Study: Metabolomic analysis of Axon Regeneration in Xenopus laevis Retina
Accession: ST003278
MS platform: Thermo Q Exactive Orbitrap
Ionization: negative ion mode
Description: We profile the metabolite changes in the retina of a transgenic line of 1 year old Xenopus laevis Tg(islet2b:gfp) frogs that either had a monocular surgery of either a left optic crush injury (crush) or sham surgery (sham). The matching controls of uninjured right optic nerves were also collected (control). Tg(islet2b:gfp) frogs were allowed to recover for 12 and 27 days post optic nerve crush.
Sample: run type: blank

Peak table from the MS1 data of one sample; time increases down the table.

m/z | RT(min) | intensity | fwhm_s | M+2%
185.8447 | 12.10 | 1.2e3 | 24 | -
240.8551 | 12.10 | 1.0e3 | 30 | -
789.4263 | 12.10 | 9.6e2 | 16 | -
391.1889 | 12.10 | 8.6e2 | 38 | -
205.9456 | 12.10 | 7.7e2 | 10 | -
87.7150 | 12.10 | 6.9e2 | 43 | -
121.0284 | 12.10 | 6.5e2 | 18 | -
159.8859 | 12.10 | 5.1e2 | 13 | -
177.8647 | 12.13 | 9.1e2 | 27 | -
119.0338 | 12.16 | 2.0e4 | 10 | -
102.9556 | 12.16 | 9.8e3 | 10 | -
94.9892 | 12.16 | 7.4e3 | 10 | -
91.0039 | 12.16 | 3.8e3 | 6 | -
344.9790 | 12.16 | 3.6e3 | 29 | -
196.9117 | 12.16 | 3.2e3 | 6 | -
189.9309 | 12.16 | 3.1e3 | 13 | -
170.9433 | 12.16 | 3.0e3 | 14 | -
262.9027 | 12.16 | 2.3e3 | 11 | -
183.8476 | 12.16 | 2.1e3 | 11 | -
172.9933 | 12.16 | 2.0e3 | 14 | -
96.9588 | 12.16 | 1.9e3 | 10 | -
164.9264 | 12.16 | 1.9e3 | 16 | -
188.9324 | 12.16 | 1.8e3 | 8 | -
202.9868 | 12.16 | 1.7e3 | 8 | -
307.9606 | 12.16 | 1.6e3 | 14 | -
362.9698 | 12.16 | 1.5e3 | 32 | -
87.7103 | 12.16 | 1.4e3 | 6 | -
238.8580 | 12.16 | 1.3e3 | 24 | -
114.9886 | 12.16 | 1.1e3 | 21 | -
380.8850 | 12.16 | 1.0e3 | 30 | -
117.0181 | 12.16 | 9.1e2 | 26 | -
252.9472 | 12.16 | 9.0e2 | 13 | -
207.9180 | 12.16 | 8.8e2 | 21 | -
215.8680 | 12.16 | 8.3e2 | 38 | -
339.2000 | 12.16 | 8.3e2 | 27 | -
311.1687 | 12.16 | 8.2e2 | 9 | -
249.9416 | 12.16 | 7.9e2 | 23 | -
98.9055 | 12.16 | 6.7e2 | 8 | -
205.8413 | 12.16 | 6.1e2 | 17 | -
161.8489 | 12.16 | 5.9e2 | 24 | -
152.9237 | 12.16 | 5.4e2 | 19 | -
174.9691 | 12.16 | 4.6e2 | 13 | -
170.8700 | 12.18 | 1.9e4 | 13 | -
158.8457 | 12.18 | 1.7e4 | 6 | -
258.0464 | 12.18 | 1.5e4 | 6 | -
180.9723 | 12.18 | 1.5e4 | 14 | -
127.0001 | 12.18 | 1.5e4 | 6 | -
136.8608 | 12.18 | 1.2e4 | 6 | -
157.8714 | 12.18 | 7.4e3 | 6 | -
128.9585 | 12.18 | 7.3e3 | 14 | -
174.9552 | 12.18 | 7.2e3 | 13 | -
157.8702 | 12.18 | 5.6e3 | 8 | -
209.0675 | 12.18 | 4.8e3 | 38 | -
188.9711 | 12.18 | 4.4e3 | 14 | -
146.9376 | 12.18 | 4.2e3 | 8 | -
191.8544 | 12.18 | 4.0e3 | 8 | -
146.9649 | 12.18 | 3.8e3 | 6 | -
214.1345 | 12.18 | 3.3e3 | 14 | -
173.0842 | 12.18 | 3.1e3 | 6 | -
142.8956 | 12.18 | 3.0e3 | 16 | -
126.9347 | 12.18 | 2.9e3 | 16 | -
316.9478 | 12.18 | 2.8e3 | 6 | -
185.8649 | 12.18 | 2.6e3 | 8 | -
159.8684 | 12.18 | 2.5e3 | 27 | -
128.8769 | 12.18 | 2.2e3 | 8 | -
162.9020 | 12.18 | 2.2e3 | 16 | -
223.7979 | 12.18 | 1.7e3 | 11 | -
150.9406 | 12.18 | 1.6e3 | 13 | -
312.9729 | 12.18 | 1.6e3 | 30 | -
190.8938 | 12.18 | 1.5e3 | 38 | -
166.9146 | 12.18 | 1.2e3 | 14 | -
222.0798 | 12.18 | 1.1e3 | 21 | -
209.9485 | 12.18 | 9.5e2 | 14 | -
185.8860 | 12.18 | 7.3e2 | 29 | -
205.9455 | 12.18 | 6.6e2 | 28 | -
169.9279 | 12.18 | 6.1e2 | 29 | -
167.8353 | 12.18 | 5.2e2 | 46 | -
127.8962 | 12.18 | 5.0e2 | 10 | -
221.9338 | 12.18 | 4.4e2 | 8 | -
230.8995 | 12.18 | 3.8e2 | 10 | -
178.8796 | 12.21 | 2.9e3 | 30 | -
284.0808 | 12.21 | 1.2e3 | 30 | -
187.8935 | 12.21 | 8.0e2 | 27 | -
146.9073 | 12.21 | 7.6e2 | 51 | -
87.7165 | 12.23 | 6.2e2 | 6 | -
91.0025 | 12.26 | 8.0e3 | 11 | -
94.9892 | 12.26 | 4.8e3 | 11 | -
169.8327 | 12.29 | 5.2e2 | 24 | -
168.9885 | 12.34 | 1.6e3 | 17 | -
789.3742 | 12.34 | 8.3e2 | 13 | -
144.8938 | 12.36 | 1.2e3 | 10 | -
263.1150 | 12.36 | 9.6e2 | 63 | -
207.9180 | 12.36 | 7.5e2 | 14 | -
172.8670 | 12.42 | 1.7e4 | 8 | -
180.8989 | 12.42 | 1.5e4 | 14 | -
184.8858 | 12.42 | 1.4e4 | 7 | -
218.9594 | 12.42 | 1.1e4 | 8 | -
186.8828 | 12.42 | 8.7e3 | 8 | -
138.8591 | 12.42 | 8.4e3 | 7 | -
174.9553 | 12.42 | 8.2e3 | 13 | -
135.9699 | 12.42 | 6.1e3 | 14 | -
188.9711 | 12.42 | 5.5e3 | 8 | -
186.1029 | 12.42 | 5.4e3 | 17 | -
148.0064 | 12.42 | 5.2e3 | 16 | -
258.9159 | 12.42 | 5.1e3 | 8 | -
182.8960 | 12.42 | 5.0e3 | 10 | -
146.9376 | 12.42 | 4.9e3 | 15 | -
236.0867 | 12.42 | 4.8e3 | 13 | -
200.1187 | 12.42 | 4.7e3 | 13 | -
146.9649 | 12.42 | 4.4e3 | 7 | -
189.9309 | 12.42 | 4.3e3 | 8 | -
272.9316 | 12.42 | 3.4e3 | 15 | -
136.9087 | 12.42 | 3.3e3 | 15 | -
174.8641 | 12.42 | 3.2e3 | 15 | -
159.8777 | 12.42 | 3.2e3 | 10 | -
206.9439 | 12.42 | 3.2e3 | 13 | -
128.8769 | 12.42 | 3.0e3 | 8 | -
183.8476 | 12.42 | 2.6e3 | 10 | -
421.2267 | 12.42 | 2.3e3 | 16 | -
150.9406 | 12.42 | 2.2e3 | 8 | -
208.9304 | 12.42 | 2.2e3 | 47 | -
170.8324 | 12.42 | 2.1e3 | 15 | -
172.9934 | 12.42 | 2.1e3 | 10 | -
150.9245 | 12.42 | 2.1e3 | 11 | -
286.9473 | 12.42 | 2.0e3 | 28 | -
168.8746 | 12.42 | 1.9e3 | 28 | -
214.8795 | 12.42 | 1.8e3 | 44 | -
206.0123 | 12.42 | 1.8e3 | 11 | -
185.8447 | 12.42 | 1.7e3 | 13 | -
159.8591 | 12.42 | 1.6e3 | 11 | -
193.9177 | 12.42 | 1.5e3 | 10 | -
138.0186 | 12.42 | 1.4e3 | 15 | -
326.9034 | 12.42 | 1.3e3 | 7 | -
181.8991 | 12.42 | 1.3e3 | 71 | -
225.7954 | 12.42 | 1.2e3 | 16 | -
141.8670 | 12.42 | 1.2e3 | 27 | -
178.9035 | 12.42 | 1.1e3 | 11 | -
162.8339 | 12.42 | 1.0e3 | 13 | -
144.8926 | 12.42 | 9.2e2 | 14 | -
245.9841 | 12.42 | 8.7e2 | 13 | -
265.9508 | 12.42 | 7.7e2 | 11 | -
224.0770 | 12.42 | 6.1e2 | 17 | -
162.9116 | 12.42 | 4.0e2 | 13 | -
119.0338 | 12.44 | 1.4e4 | 6 | -
286.0809 | 12.44 | 9.5e3 | 63 | -
129.9747 | 12.44 | 7.4e3 | 8 | -
214.1345 | 12.44 | 4.1e3 | 16 | -
91.0009 | 12.44 | 3.4e3 | 19 | -
173.0842 | 12.44 | 2.4e3 | 16 | -
90.9928 | 12.44 | 1.1e3 | 31 | -
789.3949 | 12.44 | 9.6e2 | 13 | -
364.8901 | 12.44 | 7.7e2 | 19 | -
236.0804 | 12.44 | 7.2e2 | 18 | -
220.8138 | 12.44 | 6.2e2 | 11 | -
206.7887 | 12.44 | 5.7e2 | 10 | -
296.9815 | 12.44 | 5.3e2 | 11 | -
635.5509 | 12.44 | 5.0e2 | 13 | -
160.8425 | 12.47 | 1.1e4 | 11 | -
208.9394 | 12.47 | 1.7e3 | 28 | -
180.8776 | 12.47 | 8.3e2 | 10 | -
129.0546 | 12.47 | 6.9e2 | 16 | -
177.8440 | 12.47 | 6.6e2 | 19 | -
467.7151 | 12.47 | 6.0e2 | 13 | -
130.9555 | 12.52 | 1.9e3 | 28 | -
90.9790 | 12.52 | 1.5e3 | 14 | -
188.8799 | 12.52 | 1.4e3 | 41 | -
197.8892 | 12.52 | 1.3e3 | 21 | -
257.9189 | 12.52 | 9.8e2 | 31 | -
89.0231 | 12.52 | 8.7e2 | 34 | -
91.0096 | 12.52 | 7.2e2 | 18 | -
100.9033 | 12.52 | 5.0e2 | 13 | -
87.7107 | 12.58 | 8.5e2 | 16 | -
102.9556 | 12.63 | 1.7e4 | 6 | -
128.9585 | 12.63 | 1.2e4 | 6 | -
94.9892 | 12.63 | 8.4e3 | 6 | -
107.9926 | 12.63 | 7.8e3 | 8 | -
158.9901 | 12.63 | 7.8e3 | 68 | -
193.8149 | 12.63 | 6.9e3 | 8 | -
257.0527 | 12.63 | 6.3e3 | 6 | -
174.9552 | 12.63 | 6.2e3 | 6 | -
92.9267 | 12.63 | 6.2e3 | 6 | -
94.9238 | 12.63 | 3.6e3 | 6 | -
196.9117 | 12.63 | 3.4e3 | 21 | -
206.9439 | 12.63 | 3.4e3 | 6 | -
305.9632 | 12.63 | 2.8e3 | 21 | -
88.0027 | 12.63 | 2.5e3 | 23 | -
192.9282 | 12.63 | 2.3e3 | 23 | -
259.0498 | 12.63 | 2.1e3 | 39 | -
307.9606 | 12.63 | 2.1e3 | 6 | -
96.9588 | 12.63 | 2.0e3 | 36 | -
232.9751 | 12.63 | 1.9e3 | 26 | -
232.1089 | 12.63 | 1.6e3 | 28 | -
75.0074 | 12.63 | 1.6e3 | 23 | -
208.8262 | 12.63 | 1.5e3 | 31 | -
270.0651 | 12.63 | 1.3e3 | 32 | -
210.8233 | 12.63 | 1.2e3 | 53 | -
209.0612 | 12.63 | 1.2e3 | 18 | -
194.9236 | 12.63 | 1.2e3 | 52 | -
115.0025 | 12.63 | 1.1e3 | 19 | -
180.8778 | 12.63 | 9.5e2 | 24 | -
